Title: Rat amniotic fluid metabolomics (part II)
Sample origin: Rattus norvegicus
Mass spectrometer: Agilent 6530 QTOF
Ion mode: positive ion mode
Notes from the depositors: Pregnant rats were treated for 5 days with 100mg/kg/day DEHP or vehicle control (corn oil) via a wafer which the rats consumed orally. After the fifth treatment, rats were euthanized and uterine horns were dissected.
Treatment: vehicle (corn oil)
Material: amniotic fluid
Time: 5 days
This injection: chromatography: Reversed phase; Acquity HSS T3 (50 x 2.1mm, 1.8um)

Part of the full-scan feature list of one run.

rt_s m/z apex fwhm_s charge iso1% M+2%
1303 459.355 3.9e3 4 1 33 -
1303 332.280 1.4e4 4 - - -
1303 325.179 1.3e4 3 - - -
1303 318.264 1.1e4 5 - - -
1303 387.154 3.9e3 3 - - -
1303 163.089 3.4e3 3 - - -
1303 377.196 3.2e3 3 - - -
1303 449.298 2.7e3 3 - - -
1303 404.188 2.7e3 4 - - -
1303 185.110 2.7e3 7 - - -
1303 216.066 2.2e3 3 - - -
1303 361.150 2.2e3 2 - - -
1304 409.746 4.4e3 3 - - -
1304 369.382 6.2e3 4 1 36 -
1305 430.389 4.3e3 3 1 29 -
1305 297.239 2.5e3 6 - - -
1306 399.252 5.1e3 4 1 30 -
1306 140.583 3.6e3 4 - - -
1306 335.248 3.6e3 8 - - -
1306 296.131 2.9e3 4 - - -
1306 239.133 1.3e4 5 - - -
1306 339.160 1.2e4 3 1 22 41
1306 285.139 6.2e3 5 - - -
1306 295.221 5.0e3 7 - - -
1306 299.625 3.2e3 4 - - -
1306 296.214 2.6e3 8 - - -
1306 626.277 2.5e3 4 1 38 -
1306 397.700 2.2e3 3 - - -
1307 380.256 9.1e3 8 - - -
1307 394.329 5.1e3 3 - - -
1307 385.378 4.9e3 4 1 27 -
1307 291.222 2.9e3 6 - - -
1307 549.298 2.4e3 3 - - -
1307 439.317 5.0e3 3 1 34 -
1307 287.626 4.8e3 4 - - -
1307 602.278 3.9e3 4 1 41 -
1307 320.614 2.9e3 4 - - -
1307 281.242 2.7e3 3 - - -
1307 512.336 2.4e3 4 - - -
1307 288.624 2.2e3 3 - - -
